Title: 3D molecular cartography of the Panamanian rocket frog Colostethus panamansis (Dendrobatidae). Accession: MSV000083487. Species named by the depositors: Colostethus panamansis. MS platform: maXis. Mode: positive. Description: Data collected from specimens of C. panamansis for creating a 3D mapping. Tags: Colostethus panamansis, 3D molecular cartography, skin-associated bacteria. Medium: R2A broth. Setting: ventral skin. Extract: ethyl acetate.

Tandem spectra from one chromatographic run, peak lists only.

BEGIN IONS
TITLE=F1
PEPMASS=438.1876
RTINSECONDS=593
178.0896 9
224.0996 7
245.0987 15
246.1026 2
273.0930 100
274.0971 13
276.1151 2
291.1010 2
438.1861 3
END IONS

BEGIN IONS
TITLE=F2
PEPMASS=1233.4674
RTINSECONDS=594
97.0385 6
243.0473 100
405.1160 73
406.1238 12
407.1113 6
423.1308 5
567.1841 38
568.1831 10
585.1990 5
729.2564 17
730.2690 9
747.2455 5
891.3199 7
892.3209 5
END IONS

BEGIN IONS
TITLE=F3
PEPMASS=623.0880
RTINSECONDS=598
289.9702 8
331.9821 11
351.9917 6
353.9889 6
394.0041 16
414.0155 11
416.0107 12
456.0269 19
476.0383 20
478.0316 30
540.0554 85
541.0565 12
558.0661 29
623.0881 100
END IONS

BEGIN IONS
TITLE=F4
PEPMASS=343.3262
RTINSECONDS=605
101.1129 6
106.0505 8
141.0989 7
163.0916 11
169.1076 8
183.1942 9
203.1688 7
208.0591 9
211.1249 17
212.0909 7
240.2525 100
241.2504 11
266.1739 9
283.1107 7
END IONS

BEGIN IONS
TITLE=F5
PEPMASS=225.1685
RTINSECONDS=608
105.0775 34
108.0684 29
109.0467 30
109.0802 31
111.0530 30
121.0933 32
137.0813 63
143.0541 31
179.1349 35
182.0829 32
191.0173 100
207.0475 29
209.0309 78
210.0366 40
END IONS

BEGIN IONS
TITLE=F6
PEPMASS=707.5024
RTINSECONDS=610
212.1845 28
219.1531 13
341.2383 23
342.2388 8
347.1168 8
454.3304 34
455.3206 10
498.3173 9
515.3288 10
563.5565 100
564.5609 42
565.5771 13
567.4248 21
705.3416 9
END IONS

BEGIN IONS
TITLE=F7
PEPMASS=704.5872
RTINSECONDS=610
159.1284 8
184.1887 10
212.1864 38
216.1244 12
219.1505 12
313.2999 9
315.1858 9
341.2367 32
342.9700 8
366.1638 9
454.3305 17
563.5528 100
564.5540 43
592.4103 10
END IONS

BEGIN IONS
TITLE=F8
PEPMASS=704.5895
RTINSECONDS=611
95.0950 12
184.1857 27
212.1825 21
294.3087 13
301.2148 11
341.2416 37
342.2478 15
343.2397 11
454.3320 20
455.3305 9
469.3211 13
563.5596 100
564.5648 27
565.5644 10
END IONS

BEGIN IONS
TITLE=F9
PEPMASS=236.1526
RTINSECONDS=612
103.0605 16
104.0860 7
107.0638 5
120.0907 100
121.0926 12
131.0563 11
131.0879 6
137.1025 7
146.1053 8
154.9131 8
173.1483 7
206.1839 7
END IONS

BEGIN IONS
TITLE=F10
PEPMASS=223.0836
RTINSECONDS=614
120.0920 9
151.0393 11
153.0152 10
164.9941 9
171.0374 9
183.0157 13
191.0159 54
192.0192 22
195.0137 17
207.0515 80
208.0551 10
209.0305 100
210.0288 20
211.0106 10
END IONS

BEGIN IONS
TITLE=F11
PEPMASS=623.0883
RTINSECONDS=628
289.9694 9
290.9546 7
331.9851 16
351.9907 7
394.0070 24
414.0147 11
416.0115 10
456.0288 20
476.0365 23
478.0316 38
540.0541 92
541.0609 10
558.0715 36
623.0901 100
END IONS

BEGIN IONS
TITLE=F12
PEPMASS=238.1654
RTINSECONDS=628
107.0600 5
107.0927 5
109.0760 11
119.0948 8
121.0996 5
136.1237 16
137.1076 5
148.0899 7
149.0910 5
150.1400 4
165.0712 4
178.1389 100
179.1418 20
238.1639 12
END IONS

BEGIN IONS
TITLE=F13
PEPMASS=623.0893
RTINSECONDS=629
331.9866 8
351.9899 10
394.0042 20
414.0136 10
416.0092 10
456.0297 16
458.0246 8
476.0357 17
478.0320 31
540.0541 82
541.0599 10
558.0673 28
621.4714 8
623.0881 100
END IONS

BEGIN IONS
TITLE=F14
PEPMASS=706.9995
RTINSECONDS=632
184.1860 7
212.1831 21
219.1554 10
243.1591 7
341.2377 26
342.2451 9
454.3317 22
455.3410 6
497.3117 6
563.5552 100
564.5569 53
565.5635 16
567.4230 13
610.4109 6
END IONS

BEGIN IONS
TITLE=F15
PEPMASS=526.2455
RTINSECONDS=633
253.9674 34
255.9642 38
257.9814 65
271.9774 46
272.9761 26
273.9767 80
281.9598 20
297.9604 39
299.9582 77
301.9713 21
315.9708 39
317.9669 25
524.2473 68
526.2430 100
END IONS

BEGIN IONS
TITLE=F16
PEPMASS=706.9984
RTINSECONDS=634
184.1821 4
212.1822 25
219.1550 13
239.2601 4
341.2387 29
342.2398 6
355.2631 4
437.2322 11
454.3328 20
455.3485 5
563.5540 100
564.5546 40
565.5606 11
567.4206 11
END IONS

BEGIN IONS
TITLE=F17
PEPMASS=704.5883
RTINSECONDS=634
187.1230 5
212.1833 32
219.1492 6
239.2615 6
313.3013 6
325.3030 6
341.2433 19
342.2394 6
437.2298 15
454.3332 18
563.5541 100
564.5600 49
565.5602 8
567.4260 9
END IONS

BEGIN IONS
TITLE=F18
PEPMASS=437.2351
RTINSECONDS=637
109.0498 3
120.0933 3
127.0536 3
172.1292 3
178.0852 6
216.0480 4
224.0970 6
225.1181 4
232.0223 3
249.1634 3
260.1199 6
271.0791 23
272.0820 8
437.2328 100
END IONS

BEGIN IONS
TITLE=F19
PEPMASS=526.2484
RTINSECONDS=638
255.9786 37
257.9586 22
257.9861 52
271.9840 24
273.9762 80
283.9623 30
297.9565 28
299.9640 54
300.9566 17
301.9731 18
315.9728 29
317.9740 32
524.2518 56
526.2498 100
END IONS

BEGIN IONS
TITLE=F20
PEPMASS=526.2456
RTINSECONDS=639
253.9635 31
255.9737 27
257.9825 43
271.9779 100
272.9809 26
273.9810 100
281.9617 29
297.9635 27
299.9651 61
301.9736 34
315.9677 38
317.9749 51
524.2381 58
526.2480 97
END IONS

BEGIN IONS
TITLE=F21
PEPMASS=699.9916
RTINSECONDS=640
184.1828 15
201.1410 13
205.1401 15
212.1847 33
324.1741 13
325.3018 14
341.2378 42
451.9223 14
454.3401 21
455.3406 16
563.5565 100
567.4262 29
592.3753 11
610.4081 14
END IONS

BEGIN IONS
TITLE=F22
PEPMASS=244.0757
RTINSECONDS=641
95.0890 6
155.0882 7
156.0823 4
157.0757 4
169.0887 5
200.0463 13
201.0509 12
202.0622 7
228.0269 4
228.1078 4
229.0506 83
230.0558 15
231.0508 9
244.0770 100
END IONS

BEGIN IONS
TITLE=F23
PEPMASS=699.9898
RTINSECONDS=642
184.1897 14
205.1362 20
212.1839 25
213.1884 16
341.2443 59
355.2623 12
454.3274 37
455.3356 16
561.5424 13
563.5578 100
567.4263 31
568.4208 13
611.4054 11
696.3597 11
END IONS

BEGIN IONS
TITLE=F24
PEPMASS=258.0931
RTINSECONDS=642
156.0778 5
169.0810 10
182.0870 36
183.0905 10
198.0852 47
210.0852 100
211.0893 16
213.0708 14
215.0717 12
216.0642 12
242.0586 20
243.0685 46
244.0688 6
258.0931 84
END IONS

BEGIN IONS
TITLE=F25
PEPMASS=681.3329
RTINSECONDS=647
115.0859 5
161.1559 5
239.1834 4
259.1524 4
264.0363 4
305.2270 6
315.1720 6
337.2722 6
589.3307 5
591.3278 18
635.3104 7
679.3694 6
679.5080 7
681.3394 100
END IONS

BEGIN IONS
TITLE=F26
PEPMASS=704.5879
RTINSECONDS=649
95.0938 4
109.1103 5
151.1601 6
184.1871 6
212.1821 20
219.1502 6
239.2588 5
294.3034 10
341.2361 19
454.3332 10
563.5541 100
564.5583 38
565.5619 9
567.4173 5
END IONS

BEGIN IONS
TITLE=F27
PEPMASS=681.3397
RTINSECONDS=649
120.0945 9
210.1105 9
240.1349 10
250.2017 11
349.2201 13
359.2585 11
391.2346 8
446.2219 9
480.2341 8
537.5506 8
591.3377 19
592.3435 14
635.3329 11
681.3311 100
END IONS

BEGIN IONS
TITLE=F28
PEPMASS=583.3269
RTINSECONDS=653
152.0425 5
166.1065 11
182.9847 5
197.2077 4
237.1536 5
243.0567 5
281.9460 5
339.9659 5
359.2469 7
524.2570 5
526.2356 5
528.2288 6
558.0724 6
583.3239 100
END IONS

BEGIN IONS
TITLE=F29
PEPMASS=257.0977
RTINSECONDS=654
125.0427 14
154.0800 12
170.0995 28
181.0931 27
182.0980 21
197.0893 58
209.0910 29
210.0986 17
213.0709 11
214.0757 19
215.0540 21
242.0770 19
243.0754 11
257.0961 100
END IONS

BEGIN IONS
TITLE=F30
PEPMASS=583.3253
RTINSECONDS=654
120.0926 8
128.0501 7
157.1276 7
255.0914 7
269.1140 8
291.1284 12
293.2122 8
318.1187 7
456.0381 7
526.2568 10
546.2249 11
558.0578 10
581.4034 10
583.3270 100
END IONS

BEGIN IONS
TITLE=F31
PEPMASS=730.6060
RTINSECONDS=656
95.0943 12
97.0779 9
164.0249 12
165.1830 8
195.0205 8
245.1141 11
325.3157 9
372.0812 10
413.2458 8
564.5586 9
589.5715 100
590.5723 33
591.5891 30
728.9930 18
END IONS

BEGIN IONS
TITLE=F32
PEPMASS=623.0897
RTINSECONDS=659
287.9722 5
331.9842 14
351.9939 8
394.0065 20
414.0148 14
416.0099 10
456.0280 16
458.0253 7
476.0381 19
478.0337 35
540.0537 78
541.0589 12
558.0640 25
623.0895 100
END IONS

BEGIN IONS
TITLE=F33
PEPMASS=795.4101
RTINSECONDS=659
100.0842 4
115.0888 4
164.9902 4
193.0500 4
196.0981 4
271.1733 4
354.2405 4
406.4013 5
408.1202 4
526.2550 5
749.3806 5
750.4206 4
793.5865 4
795.4134 100
END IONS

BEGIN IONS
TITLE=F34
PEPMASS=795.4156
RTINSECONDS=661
102.0658 5
115.0845 7
166.1716 5
191.0802 6
209.1252 5
226.0951 5
455.3625 6
549.2330 5
659.3743 5
690.9784 6
705.4016 6
707.4000 5
749.4017 7
795.4150 100
END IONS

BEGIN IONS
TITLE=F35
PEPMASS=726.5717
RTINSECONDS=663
164.0250 25
341.2540 12
415.2645 12
454.3303 11
558.8634 11
563.5490 42
564.5575 13
585.5333 32
589.5739 100
683.5193 16
684.5318 10
696.3922 10
719.9842 10
726.5658 27
END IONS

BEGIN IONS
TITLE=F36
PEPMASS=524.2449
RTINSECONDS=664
253.9706 59
255.9787 63
256.9837 32
257.9801 48
270.9786 41
271.9769 66
273.9785 75
283.9638 42
295.9575 54
297.9586 46
299.9663 100
301.9730 53
317.9786 61
524.2449 84
END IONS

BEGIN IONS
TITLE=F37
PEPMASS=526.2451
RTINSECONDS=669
253.9677 27
255.9737 22
257.9803 34
271.9754 45
272.9733 24
273.9753 46
283.9650 35
297.9599 34
298.9564 25
299.9611 58
301.9710 17
317.9715 30
524.2461 55
526.2425 100
END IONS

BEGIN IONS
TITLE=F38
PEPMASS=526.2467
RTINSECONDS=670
255.9671 32
256.9824 15
257.9821 26
271.9750 26
273.9796 63
274.9830 18
297.9655 16
298.9602 23
299.9600 52
300.9735 18
315.9677 27
317.9744 38
524.2467 30
526.2478 100
END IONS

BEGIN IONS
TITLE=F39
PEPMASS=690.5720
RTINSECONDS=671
147.0925 7
151.1591 7
163.0125 7
239.2559 8
280.3083 9
294.3125 10
295.1411 9
313.3112 7
317.2288 8
463.3914 7
472.2250 6
549.5360 100
550.5420 60
551.5494 35
END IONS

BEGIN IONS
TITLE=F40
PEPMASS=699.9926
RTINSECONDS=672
184.1855 6
205.1373 6
212.1849 17
269.0264 6
337.2763 6
341.2396 24
454.3391 15
455.3314 7
561.5352 14
563.5573 100
567.4108 6
697.3127 6
697.4162 12
698.4187 10
END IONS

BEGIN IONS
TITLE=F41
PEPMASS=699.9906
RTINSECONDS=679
212.1851 16
251.2677 7
313.2988 5
341.2357 14
342.2388 6
343.1378 5
392.2805 6
414.1598 4
426.3470 4
454.3336 9
455.3428 5
561.5466 10
562.5644 5
563.5577 100
END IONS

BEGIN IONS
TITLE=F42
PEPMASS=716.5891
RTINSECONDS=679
95.0928 10
135.1297 9
137.0741 6
212.1866 19
219.1519 7
237.2398 7
247.2682 6
265.2784 12
341.2430 17
454.3276 10
575.5546 100
576.5564 43
577.5659 36
578.5783 8
END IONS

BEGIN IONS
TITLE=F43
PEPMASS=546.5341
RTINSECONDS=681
107.0958 17
149.1473 8
189.1806 8
202.1066 8
227.0939 8
238.1580 9
263.2133 7
279.9658 8
289.1122 7
296.9786 7
528.3602 9
528.5209 17
529.5271 17
546.5354 100
END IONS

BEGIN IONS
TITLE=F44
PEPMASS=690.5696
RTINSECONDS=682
109.1119 12
142.9647 5
164.1030 6
212.1058 5
239.2581 10
259.0648 7
263.0353 8
280.2887 10
315.2280 5
475.0547 6
549.5372 100
550.5410 44
551.5554 9
552.5645 10
END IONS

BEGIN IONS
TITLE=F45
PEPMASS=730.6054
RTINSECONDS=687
95.0931 10
123.0572 8
135.1257 7
164.0252 25
233.2517 13
564.5568 13
586.5370 11
589.5745 100
590.5777 46
591.5646 10
727.5239 7
727.5634 7
728.5418 10
728.9852 21
END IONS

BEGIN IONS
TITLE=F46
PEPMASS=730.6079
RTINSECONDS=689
97.1108 5
120.9795 12
135.1265 11
164.0233 9
167.1513 6
294.3018 8
339.3183 9
586.5486 9
589.5692 100
590.5746 34
591.5861 15
727.5238 16
728.5293 18
728.9954 9
END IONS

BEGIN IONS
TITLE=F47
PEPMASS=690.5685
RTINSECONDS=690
95.0998 4
97.1077 6
211.2212 3
219.2276 4
221.2372 3
239.2529 6
280.2958 3
303.0939 3
311.2861 4
421.1557 3
549.5356 100
550.5441 32
551.5494 11
688.3761 4
END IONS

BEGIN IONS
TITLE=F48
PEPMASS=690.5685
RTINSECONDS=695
97.1086 5
109.1149 4
123.1272 7
219.2287 5
237.2402 12
239.2548 6
240.2554 4
280.2883 5
311.2855 13
313.3073 6
549.5364 100
550.5461 41
551.5438 7
552.5529 8
END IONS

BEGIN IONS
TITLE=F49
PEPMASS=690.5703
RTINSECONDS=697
123.1265 7
148.0729 4
176.9684 3
205.1043 3
219.2313 5
237.2447 13
239.2597 12
280.2895 7
294.3045 3
311.2798 4
371.2050 4
549.5361 100
550.5389 44
551.5380 9
END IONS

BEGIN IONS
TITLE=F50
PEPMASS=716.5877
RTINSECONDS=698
111.1280 5
120.9793 4
123.1279 4
135.1304 4
164.0178 4
212.1861 6
219.2354 4
265.2764 8
280.2856 6
550.5560 4
575.5551 100
576.5613 33
577.5698 13
578.5615 4
END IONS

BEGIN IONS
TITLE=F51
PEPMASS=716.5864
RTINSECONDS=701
123.1283 5
135.1277 5
165.1780 5
184.1811 5
212.1801 7
219.2352 7
237.2410 6
265.2802 10
280.2862 9
311.2929 9
575.5546 100
576.5573 54
577.5695 31
578.5773 11
END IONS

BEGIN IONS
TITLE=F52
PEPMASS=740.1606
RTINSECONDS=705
141.0655 20
154.0998 10
164.0225 31
170.0991 8
185.0944 37
214.0930 8
242.1580 24
356.2059 8
575.5542 16
576.5578 18
597.5427 12
736.5532 9
738.5797 16
740.1585 100
END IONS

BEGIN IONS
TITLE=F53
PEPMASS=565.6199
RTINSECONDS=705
281.3206 17
282.3040 100
283.3060 27
299.3412 11
300.3416 13
309.3584 12
310.3372 82
311.3422 16
312.3500 4
327.3664 9
435.3501 4
477.2609 6
562.4482 10
565.6259 9
END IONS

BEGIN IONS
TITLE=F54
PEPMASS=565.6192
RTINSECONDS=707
278.9873 5
281.3168 17
282.3055 95
283.3091 19
299.3303 25
309.3531 24
310.3377 100
311.3427 14
312.3422 5
317.1080 5
327.3667 24
341.2649 4
562.4413 6
563.4427 7
END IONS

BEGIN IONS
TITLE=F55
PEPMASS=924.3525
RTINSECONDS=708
223.0818 18
281.0750 11
285.0330 16
299.0880 35
300.0868 13
355.1031 100
356.1015 46
359.0578 21
371.1320 34
372.1368 12
373.1330 19
429.1282 35
430.1298 12
445.1605 16
END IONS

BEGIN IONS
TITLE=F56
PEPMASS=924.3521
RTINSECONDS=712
223.0823 16
285.0394 19
297.1084 15
299.0887 42
300.0916 16
355.1026 100
356.1053 31
357.0922 17
359.0642 28
371.1363 53
373.1172 22
429.1297 44
431.1181 14
445.1610 17
END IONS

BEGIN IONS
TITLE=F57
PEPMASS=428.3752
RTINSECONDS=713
95.0964 100
151.1260 56
152.1280 40
195.1151 37
196.1179 47
209.1050 39
217.1358 43
235.1715 38
240.0417 47
270.1980 40
299.1943 56
301.3158 39
319.3321 47
382.2768 40
END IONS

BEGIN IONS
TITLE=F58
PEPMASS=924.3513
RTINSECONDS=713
223.0847 19
281.0736 12
285.0327 20
299.0899 30
341.0519 14
355.1009 100
356.1013 28
357.0998 18
359.0591 35
360.0645 19
371.1302 34
373.1194 12
429.1291 26
430.1299 14
END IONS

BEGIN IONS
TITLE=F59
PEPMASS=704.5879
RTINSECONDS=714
95.0914 5
223.0833 8
294.3056 7
299.0847 9
341.0475 5
341.2374 5
355.1020 21
356.1039 8
357.1016 5
359.0587 7
361.0532 5
563.5540 100
564.5585 43
565.5630 11
END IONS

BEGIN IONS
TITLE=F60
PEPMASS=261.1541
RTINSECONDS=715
96.0585 11
116.0741 9
148.0844 13
159.0729 11
162.0858 8
173.0913 14
174.1198 12
216.1257 8
217.0622 37
228.1370 8
230.0773 11
231.0453 10
244.0581 7
261.1547 100
END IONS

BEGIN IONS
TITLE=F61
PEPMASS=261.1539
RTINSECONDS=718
110.1076 8
145.1218 6
147.0693 11
153.0708 8
163.0516 6
172.0371 10
175.1199 6
176.0476 6
202.1332 7
204.0630 9
215.1073 7
217.0571 38
218.1340 6
261.1535 100
END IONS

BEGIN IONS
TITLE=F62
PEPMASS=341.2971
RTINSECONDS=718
96.0568 7
121.0424 7
124.1318 10
136.1043 6
146.0808 6
198.0728 7
211.1527 7
213.1327 6
268.1672 6
276.2543 8
297.1389 6
299.1918 8
300.1456 7
341.2940 100
END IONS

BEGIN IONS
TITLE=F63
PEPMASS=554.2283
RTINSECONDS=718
175.1538 12
223.0847 88
225.0636 68
226.0637 23
281.0784 15
285.0361 77
299.0884 99
300.0908 18
303.0457 16
355.1007 100
356.1071 24
357.1010 22
371.1333 20
551.6765 39
END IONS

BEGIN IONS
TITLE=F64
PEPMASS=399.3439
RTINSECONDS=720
123.0550 6
123.1296 11
161.1092 5
181.1011 8
194.1044 6
213.0838 5
220.0744 5
279.2039 5
291.1948 9
336.2485 10
380.2423 5
397.3171 9
397.3601 6
399.3421 100
END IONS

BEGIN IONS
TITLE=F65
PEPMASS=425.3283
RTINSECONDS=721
149.0440 6
163.0952 7
184.1617 5
219.1221 6
224.0814 5
255.1339 7
269.1076 5
298.1990 7
315.1615 6
319.2547 5
321.3260 5
382.2941 6
423.1687 12
425.3302 100
END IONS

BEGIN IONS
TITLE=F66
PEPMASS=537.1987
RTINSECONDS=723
223.0828 17
267.0260 8
281.0800 9
281.3197 23
282.3040 100
283.0658 14
283.3087 19
285.0362 32
285.0750 8
299.0902 11
303.0451 11
355.0995 24
356.1022 13
461.3200 11
END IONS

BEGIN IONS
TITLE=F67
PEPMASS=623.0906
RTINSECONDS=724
331.9839 11
351.9936 11
353.9872 6
394.0090 25
414.0172 9
416.0119 14
456.0269 18
458.0282 7
476.0372 19
478.0308 36
540.0555 100
541.0597 9
558.0671 32
623.0903 98
END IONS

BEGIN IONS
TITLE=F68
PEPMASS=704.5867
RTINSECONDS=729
133.1009 7
223.0862 12
233.2443 7
239.2592 11
294.3133 9
299.0867 14
313.3018 9
325.3063 7
355.1026 25
359.0692 10
563.5582 100
564.5631 51
565.5690 8
566.5685 8
END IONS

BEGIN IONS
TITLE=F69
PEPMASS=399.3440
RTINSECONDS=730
109.1100 4
150.1024 4
152.0872 5
154.8773 4
156.1537 6
193.9585 5
194.1033 4
197.1733 4
211.1508 4
291.1936 9
336.2628 6
354.1983 5
396.3536 4
399.3466 100
END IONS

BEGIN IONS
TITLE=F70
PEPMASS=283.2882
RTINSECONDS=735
95.0955 36
109.0751 31
126.1050 27
131.0625 34
134.1094 100
159.1372 41
168.1159 79
170.1127 50
203.1812 28
210.1455 50
225.1798 85
225.2616 30
226.1517 31
253.2894 30
END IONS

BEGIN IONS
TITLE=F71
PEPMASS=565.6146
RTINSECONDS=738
128.0831 6
139.1181 7
214.1268 7
281.3207 21
282.3038 100
283.3090 19
299.3293 12
309.3583 11
310.3360 56
311.3417 19
327.3666 24
331.2838 9
361.2024 7
410.2682 7
END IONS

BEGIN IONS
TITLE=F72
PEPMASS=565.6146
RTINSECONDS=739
133.0975 6
173.0919 5
217.1219 5
267.2857 6
269.2741 6
281.3204 11
282.3071 84
283.3102 10
299.3310 13
310.3387 100
311.3425 20
327.3675 11
477.2473 7
563.4291 10
END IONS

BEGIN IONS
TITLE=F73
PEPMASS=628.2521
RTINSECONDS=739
223.0819 28
225.0634 27
281.0783 12
285.0370 24
286.0340 13
299.0890 27
300.0882 17
303.0448 16
355.1048 100
356.0987 25
357.0983 23
359.0660 25
371.1333 11
373.1267 8
END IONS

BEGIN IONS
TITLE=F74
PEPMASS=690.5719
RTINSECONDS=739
95.0928 6
111.1292 7
178.1291 5
237.2589 12
247.0352 6
295.1911 6
300.0839 5
313.3104 7
456.3412 5
518.0972 5
549.5413 100
550.5509 21
551.5630 8
687.4979 7
END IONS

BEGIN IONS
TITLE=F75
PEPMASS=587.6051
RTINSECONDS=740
113.0656 4
119.0881 4
134.0858 4
140.0826 4
201.1724 4
278.0002 4
315.1882 4
357.1890 4
371.2491 4
463.2573 4
549.2272 4
585.5327 6
586.1038 9
587.6030 100
END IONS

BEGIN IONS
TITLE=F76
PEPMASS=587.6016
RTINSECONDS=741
101.9396 6
133.0951 5
134.0012 6
159.0164 7
218.1564 6
241.0602 6
262.0775 8
265.1215 6
267.0754 6
308.0290 5
476.0350 6
550.2247 7
558.0721 7
587.6046 100
END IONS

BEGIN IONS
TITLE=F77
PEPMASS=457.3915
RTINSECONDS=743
112.1078 10
125.0677 8
129.1151 9
138.0730 8
174.0157 8
211.1188 9
225.0687 8
237.0650 9
251.1707 7
259.1910 8
278.0776 9
291.1097 8
455.3236 8
457.3911 100
END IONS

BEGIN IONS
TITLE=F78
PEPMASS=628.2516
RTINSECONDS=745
167.0683 11
223.0827 50
225.0637 45
281.0774 15
285.0354 47
299.0887 68
300.0888 17
303.0456 15
355.1017 100
356.1038 32
357.0986 22
359.0582 30
371.1357 22
429.1260 13
END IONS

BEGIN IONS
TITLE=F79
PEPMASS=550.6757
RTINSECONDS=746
97.0761 1
137.1437 1
241.1662 1
280.0999 1
282.3067 1
296.2807 1
298.3732 4
309.2296 1
408.2118 1
435.1593 1
487.3305 1
548.1793 1
548.2772 1
550.6777 100
END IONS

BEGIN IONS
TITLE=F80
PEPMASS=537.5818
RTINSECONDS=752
97.0761 4
123.0922 4
175.1181 4
281.3354 5
282.3164 100
283.3205 17
299.3423 11
300.0127 4
300.3474 5
301.0824 4
310.3614 4
461.3361 4
485.3604 7
489.3494 4
END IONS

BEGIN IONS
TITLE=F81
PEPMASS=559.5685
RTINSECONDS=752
113.0925 74
150.9964 78
160.9705 86
187.1320 73
192.0981 75
225.1448 100
243.0267 72
280.2198 86
370.1062 72
412.1183 82
456.2727 97
471.4713 82
523.2716 82
557.4788 77
END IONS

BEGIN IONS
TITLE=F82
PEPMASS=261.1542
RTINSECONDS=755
123.0587 37
149.1029 30
166.0836 33
167.0964 58
173.0887 33
176.0607 34
177.0976 32
185.1286 42
188.0944 36
190.0678 35
216.1183 33
217.0699 100
229.0651 63
230.0794 41
END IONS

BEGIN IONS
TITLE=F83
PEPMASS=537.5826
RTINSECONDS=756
97.1097 3
197.1065 3
211.1306 4
220.1965 3
223.1217 4
235.1207 5
236.1268 3
281.3295 11
282.3139 100
283.3140 17
299.3429 19
300.3425 6
461.3222 4
535.4453 3
END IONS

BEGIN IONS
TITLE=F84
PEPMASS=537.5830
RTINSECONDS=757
110.0807 3
174.9925 3
178.0182 3
189.1869 3
243.1340 3
268.1609 3
281.1709 3
281.3272 17
282.3146 100
283.3135 16
284.3166 4
299.3409 27
485.3804 4
534.3959 3
END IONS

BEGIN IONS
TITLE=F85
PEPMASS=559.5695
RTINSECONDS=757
152.8870 67
155.1214 74
168.0646 73
169.1433 73
171.1344 86
181.1010 67
215.1619 100
259.0769 66
315.1038 78
335.2854 88
351.0404 68
523.2742 84
556.3194 75
557.4799 93
END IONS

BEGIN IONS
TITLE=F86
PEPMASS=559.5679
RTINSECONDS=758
133.1034 67
147.0944 64
169.1471 68
181.0879 71
217.0954 62
296.2277 75
315.1162 64
326.1896 65
395.1479 73
433.1724 65
517.3634 92
524.2675 100
557.4750 83
557.5167 70
END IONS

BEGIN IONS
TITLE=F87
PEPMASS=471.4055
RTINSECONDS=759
138.9271 58
162.0857 86
174.1053 57
180.1458 61
209.1015 57
210.0793 59
223.1232 85
237.1437 63
254.1937 58
272.1107 76
412.2404 68
437.3664 64
469.2559 100
469.4157 91
END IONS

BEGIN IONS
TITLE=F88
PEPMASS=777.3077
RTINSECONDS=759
167.0758 9
223.0908 29
225.0808 13
285.0482 15
297.1195 16
299.1004 41
355.1149 100
356.1171 31
357.1121 26
359.0705 29
360.0721 15
361.0582 10
371.1489 33
429.1506 15
END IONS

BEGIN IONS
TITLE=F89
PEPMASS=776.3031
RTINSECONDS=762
167.0791 34
223.0892 40
225.0693 15
285.0542 16
299.0988 74
300.1010 24
355.1123 100
356.1111 37
357.1116 21
359.0776 35
371.1523 25
373.1255 23
429.1438 26
445.1746 22
END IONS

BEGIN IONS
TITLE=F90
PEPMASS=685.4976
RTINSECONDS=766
153.0652 69
164.0273 52
169.1105 57
295.1524 51
311.1942 53
322.2815 59
353.1829 50
377.1360 50
535.3345 49
552.3994 100
611.3976 49
682.3652 65
683.5710 63
683.7067 83
END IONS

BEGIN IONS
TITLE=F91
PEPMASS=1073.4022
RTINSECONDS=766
223.0888 18
239.1314 19
285.0413 19
299.0998 29
301.1019 15
355.1188 100
356.1190 42
357.1137 34
359.0775 39
371.1444 46
373.1432 40
429.1455 48
430.1436 21
446.1808 14
END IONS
